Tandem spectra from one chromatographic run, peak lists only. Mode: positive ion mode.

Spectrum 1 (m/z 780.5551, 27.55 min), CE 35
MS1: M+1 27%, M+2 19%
"378.295","13"
"383.298","12"
"464.987","29"
"492.200","20"
"499.950","34"
"500.700","19"
"502.538","10"
"518.535","100"
"520.568","95"
"548.654","69"
"553.665","42"
"597.561","42"
"660.491","54"
"682.636","52"
"697.641","56"
"727.356","18"
"737.402","74"
"762.354","26"
"763.514","18"

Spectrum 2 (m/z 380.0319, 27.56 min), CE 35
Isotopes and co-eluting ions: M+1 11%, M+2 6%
"311.923","100"

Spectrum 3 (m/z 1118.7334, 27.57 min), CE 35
"484.195","100"

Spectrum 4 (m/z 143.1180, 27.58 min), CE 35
"69.072","2"
"99.128","6"
"101.985","55"
"115.028","3"
"125.010","100"

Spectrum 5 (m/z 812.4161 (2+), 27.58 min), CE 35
"308.340","3"
"666.150","6"
"667.207","14"
"679.971","5"
"680.687","29"
"681.398","45"
"723.081","5"
"723.994","13"
"728.720","8"
"729.399","4"
"737.040","62"
"737.905","100"
"738.897","3"
"789.414","31"
"794.353","8"
"795.044","7"
"802.942","4"
"1065.658","3"
"1066.527","4"
"1067.481","5"
"1068.380","4"
"1164.590","3"
"1165.604","9"
"1166.568","14"
"1167.545","14"
"1222.440","6"
"1223.542","5"
"1224.643","7"

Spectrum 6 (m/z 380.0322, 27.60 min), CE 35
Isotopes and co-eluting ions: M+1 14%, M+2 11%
"311.934","100"

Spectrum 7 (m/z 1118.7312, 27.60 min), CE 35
"794.593","16"
"805.385","14"
"1102.023","100"

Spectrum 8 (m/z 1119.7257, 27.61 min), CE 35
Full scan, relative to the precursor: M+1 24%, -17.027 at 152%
"664.946","29"
"813.014","30"
"877.473","44"
"1008.221","100"

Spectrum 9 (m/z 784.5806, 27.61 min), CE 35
"273.150","43"
"422.861","15"
"502.371","84"
"503.471","39"
"504.506","19"
"518.358","40"
"522.419","59"
"529.405","13"
"573.120","41"
"601.337","43"
"616.333","62"
"619.304","19"
"626.188","100"
"686.560","50"
"689.453","52"
"735.498","82"
"738.979","34"
"742.113","19"
"784.570","91"

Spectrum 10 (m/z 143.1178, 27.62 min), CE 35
"71.053","5"
"101.944","38"
"115.048","4"
"120.060","3"
"125.081","100"
"125.967","2"
"134.000","5"

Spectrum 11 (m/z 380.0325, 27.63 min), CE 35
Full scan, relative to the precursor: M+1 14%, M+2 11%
"311.936","100"

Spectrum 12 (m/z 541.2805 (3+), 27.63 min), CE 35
"491.348","15"
"497.804","3"
"509.733","11"
"525.362","3"
"526.011","2"
"679.844","3"
"680.552","2"
"736.568","100"

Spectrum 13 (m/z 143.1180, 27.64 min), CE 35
"97.135","11"
"99.048","3"
"102.074","48"
"107.111","6"
"115.080","3"
"125.095","100"

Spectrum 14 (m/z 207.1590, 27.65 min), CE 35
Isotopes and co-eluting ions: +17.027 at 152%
"89.056","23"
"133.077","52"
"145.168","36"
"151.066","100"
"189.168","4"
"191.157","2"

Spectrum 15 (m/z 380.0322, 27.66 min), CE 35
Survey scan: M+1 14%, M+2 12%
"311.917","100"

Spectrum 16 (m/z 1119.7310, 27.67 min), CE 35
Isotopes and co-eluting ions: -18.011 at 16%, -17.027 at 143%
"988.352","100"

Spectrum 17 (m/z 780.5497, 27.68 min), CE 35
"458.210","14"
"480.809","26"
"491.759","25"
"492.570","16"
"500.526","53"
"502.134","69"
"513.225","41"
"520.543","16"
"566.380","32"
"597.214","15"
"611.068","19"
"663.347","13"
"680.218","6"
"685.484","22"
"697.468","49"
"705.124","95"
"733.472","60"
"737.805","26"
"756.613","100"
"762.002","34"
"763.341","20"

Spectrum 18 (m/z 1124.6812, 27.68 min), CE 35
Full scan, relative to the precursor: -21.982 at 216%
"995.526","6"
"1038.508","4"
"1065.751","8"
"1066.646","100"
"1067.656","3"
"1096.549","3"
"1106.601","25"

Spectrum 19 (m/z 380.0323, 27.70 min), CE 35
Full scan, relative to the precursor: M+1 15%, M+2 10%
"311.949","100"

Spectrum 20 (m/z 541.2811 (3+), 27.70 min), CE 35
"491.318","13"
"497.765","4"
"509.699","10"
"525.753","7"
"679.996","6"
"736.513","100"

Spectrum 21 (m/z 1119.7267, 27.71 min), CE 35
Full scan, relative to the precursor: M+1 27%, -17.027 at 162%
"794.902","28"
"895.446","78"
"1008.437","83"
"1101.308","100"

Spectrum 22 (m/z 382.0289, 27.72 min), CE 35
"313.967","100"

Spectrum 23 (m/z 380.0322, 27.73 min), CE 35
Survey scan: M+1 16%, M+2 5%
"311.943","100"

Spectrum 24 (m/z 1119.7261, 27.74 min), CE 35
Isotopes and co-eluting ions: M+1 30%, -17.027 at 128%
"820.572","71"
"877.604","39"
"939.089","100"
"989.423","16"
"1075.473","76"

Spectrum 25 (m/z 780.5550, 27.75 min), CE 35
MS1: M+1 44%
"287.095","11"
"317.367","5"
"391.394","7"
"492.223","16"
"500.141","14"
"502.323","13"
"520.339","11"
"541.470","16"
"546.206","10"
"553.661","59"
"583.561","39"
"587.173","14"
"594.177","6"
"618.213","10"
"662.264","4"
"665.738","7"
"694.388","19"
"697.446","43"
"698.486","43"
"702.170","6"
"734.255","10"
"739.245","6"
"762.786","100"

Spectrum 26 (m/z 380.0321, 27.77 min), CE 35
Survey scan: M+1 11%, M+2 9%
"311.944","100"

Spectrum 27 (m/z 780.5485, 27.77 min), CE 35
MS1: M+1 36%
"278.175","31"
"319.329","10"
"337.789","9"
"362.151","9"
"441.381","16"
"455.215","25"
"500.321","4"
"502.373","30"
"520.125","25"
"535.366","11"
"541.277","6"
"566.125","21"
"626.447","8"
"655.406","31"
"681.310","15"
"697.377","100"
"721.351","9"
"722.376","9"
"755.167","23"
"762.039","26"
"763.246","29"

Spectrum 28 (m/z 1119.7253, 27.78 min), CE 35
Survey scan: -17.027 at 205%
"790.287","29"
"894.280","39"
"909.358","66"
"1101.460","100"

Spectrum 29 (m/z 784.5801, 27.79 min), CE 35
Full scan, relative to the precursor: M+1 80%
"307.976","14"
"455.518","21"
"502.385","54"
"504.335","20"
"520.367","38"
"547.616","100"
"599.507","25"
"643.232","22"
"677.844","46"
"702.508","31"
"726.168","14"
"748.326","7"
"753.131","29"
"767.243","51"

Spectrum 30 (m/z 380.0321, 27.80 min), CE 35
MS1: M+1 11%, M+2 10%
"311.936","100"

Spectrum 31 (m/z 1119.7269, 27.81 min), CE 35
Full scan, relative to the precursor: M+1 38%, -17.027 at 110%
"609.623","100"
"768.634","15"
"957.334","28"
"1073.135","30"
"1077.764","40"

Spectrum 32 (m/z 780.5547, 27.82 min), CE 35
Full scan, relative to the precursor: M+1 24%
"362.202","80"
"377.193","53"
"500.411","54"
"502.469","41"
"505.327","18"
"518.046","15"
"537.859","44"
"608.604","17"
"620.437","48"
"663.118","42"
"682.580","14"
"693.079","24"
"697.432","100"
"706.725","47"
"719.373","29"
"726.080","16"
"732.525","36"
"737.086","40"
"762.468","14"
"763.115","34"

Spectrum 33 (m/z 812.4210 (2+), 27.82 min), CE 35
"666.966","17"
"667.889","2"
"680.565","33"
"681.390","30"
"722.912","4"
"723.836","15"
"724.574","2"
"728.487","5"
"729.294","3"
"736.774","28"
"737.733","100"
"738.499","13"
"780.554","3"
"789.389","28"
"794.629","10"
"795.542","2"
"803.210","6"
"995.511","3"
"1066.403","6"
"1067.464","3"
"1068.528","3"
"1164.536","4"
"1165.481","6"
"1166.512","12"
"1167.471","10"
"1222.484","3"
"1223.530","3"
"1224.468","5"

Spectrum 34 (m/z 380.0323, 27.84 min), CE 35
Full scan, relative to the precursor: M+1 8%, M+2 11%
"311.914","100"

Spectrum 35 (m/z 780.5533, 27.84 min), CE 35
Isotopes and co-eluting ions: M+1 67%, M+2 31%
"380.123","21"
"381.055","39"
"414.268","14"
"455.246","31"
"492.194","63"
"500.334","44"
"502.557","100"
"518.175","62"
"523.465","90"
"582.250","30"
"592.242","80"
"595.325","18"
"679.165","44"
"680.548","17"
"697.410","75"
"703.160","56"
"708.160","52"
"750.539","11"
"762.437","98"
"763.549","42"

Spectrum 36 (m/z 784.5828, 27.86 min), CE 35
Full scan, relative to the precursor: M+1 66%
"319.942","23"
"409.022","7"
"443.424","21"
"445.313","21"
"470.867","6"
"520.208","29"
"522.357","10"
"539.332","6"
"554.054","25"
"556.139","9"
"559.432","31"
"600.935","39"
"601.861","35"
"622.424","6"
"637.368","22"
"646.412","5"
"686.227","5"
"703.082","7"
"710.165","6"
"710.791","44"
"733.295","17"
"752.073","100"
"756.733","14"
"766.324","21"

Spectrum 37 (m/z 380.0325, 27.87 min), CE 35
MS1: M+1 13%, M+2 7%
"311.937","100"

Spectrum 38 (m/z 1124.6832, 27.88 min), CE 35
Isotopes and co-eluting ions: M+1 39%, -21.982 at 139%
"995.673","6"
"1038.569","4"
"1065.794","15"
"1066.596","100"
"1067.481","5"
"1096.639","3"
"1106.572","28"

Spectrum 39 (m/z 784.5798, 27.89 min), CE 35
"240.161","2"
"444.703","5"
"499.724","4"
"502.290","4"
"503.332","4"
"504.258","6"
"524.208","5"
"528.321","3"
"598.307","5"
"607.483","3"
"618.823","9"
"621.276","3"
"643.463","6"
"679.663","100"
"699.119","4"
"712.576","2"
"748.173","3"

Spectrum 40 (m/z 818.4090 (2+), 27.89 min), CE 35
"308.271","5"
"472.254","5"
"571.367","5"
"642.597","4"
"665.783","10"
"666.457","8"
"674.077","5"
"679.822","35"
"680.445","15"
"722.253","7"
"722.983","5"
"736.489","70"
"744.293","10"
"777.795","37"
"778.597","18"
"786.563","100"
"801.041","13"
"801.723","7"
"808.326","7"
"994.522","11"
"995.436","4"
"1065.551","18"
"1066.581","7"
"1164.517","39"
"1165.588","21"
"1221.527","14"
"1222.620","9"
"1358.560","8"

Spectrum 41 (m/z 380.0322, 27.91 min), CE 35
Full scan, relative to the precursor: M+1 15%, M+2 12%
"311.976","100"

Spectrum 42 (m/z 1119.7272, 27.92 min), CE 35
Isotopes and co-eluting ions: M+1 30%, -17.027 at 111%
"820.065","100"

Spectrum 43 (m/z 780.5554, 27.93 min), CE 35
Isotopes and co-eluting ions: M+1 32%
"436.191","7"
"443.158","18"
"500.359","29"
"501.113","19"
"502.206","6"
"503.695","27"
"509.149","9"
"520.623","17"
"597.066","5"
"597.779","5"
"618.377","13"
"697.503","100"
"704.739","10"
"718.874","15"
"723.804","5"
"736.523","7"
"762.115","56"
"763.144","18"

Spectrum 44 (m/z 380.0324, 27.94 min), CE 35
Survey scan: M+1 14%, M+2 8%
"311.939","100"

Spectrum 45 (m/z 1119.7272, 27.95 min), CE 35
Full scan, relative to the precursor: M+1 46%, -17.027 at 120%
"529.456","36"
"615.296","86"
"1101.330","100"

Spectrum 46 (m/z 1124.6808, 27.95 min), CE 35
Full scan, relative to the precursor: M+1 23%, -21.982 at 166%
"995.573","6"
"1038.653","4"
"1065.624","16"
"1066.562","100"
"1067.565","4"
"1096.771","3"
"1105.916","5"
"1106.630","23"

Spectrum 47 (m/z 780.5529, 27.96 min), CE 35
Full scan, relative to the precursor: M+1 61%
"351.926","7"
"492.083","19"
"502.381","11"
"520.252","8"
"546.728","35"
"550.320","30"
"554.819","73"
"582.539","52"
"620.822","27"
"634.154","31"
"646.322","12"
"648.311","10"
"653.392","31"
"662.340","10"
"664.992","14"
"682.121","20"
"696.230","5"
"697.334","94"
"718.613","22"
"723.863","34"
"734.096","23"
"740.177","100"
"741.423","33"
"744.599","51"
"752.516","10"
"770.814","31"

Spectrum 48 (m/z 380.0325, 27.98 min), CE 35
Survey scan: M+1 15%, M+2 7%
"311.939","100"

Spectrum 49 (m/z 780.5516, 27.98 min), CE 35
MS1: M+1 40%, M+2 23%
"279.965","8"
"340.330","28"
"379.436","7"
"500.425","27"
"502.379","100"
"506.023","5"
"513.315","15"
"518.079","28"
"518.682","13"
"520.469","37"
"563.877","32"
"582.453","17"
"594.965","4"
"597.619","22"
"600.188","7"
"611.441","13"
"618.483","9"
"697.786","17"
"706.407","24"
"720.297","7"
"735.002","13"
"745.311","11"
"750.040","11"
"763.518","20"

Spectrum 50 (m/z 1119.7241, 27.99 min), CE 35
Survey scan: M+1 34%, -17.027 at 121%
"588.142","24"
"753.459","36"
"795.536","49"
"864.727","56"
"968.409","100"
"1020.832","56"
"1064.553","35"

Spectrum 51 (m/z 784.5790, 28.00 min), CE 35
"457.220","24"
"502.483","18"
"503.798","41"
"504.533","21"
"520.598","62"
"556.352","33"
"601.230","14"
"645.078","33"
"720.821","46"
"725.690","17"
"726.909","73"
"753.785","20"
"761.585","100"

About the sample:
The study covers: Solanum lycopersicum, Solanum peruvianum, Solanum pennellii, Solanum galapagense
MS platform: LTQ-FT (Thermo Fisher Scientific)
Sample: tissue: fruit; organism: Solanum lycopersicum; cultivar: Furikoma
Data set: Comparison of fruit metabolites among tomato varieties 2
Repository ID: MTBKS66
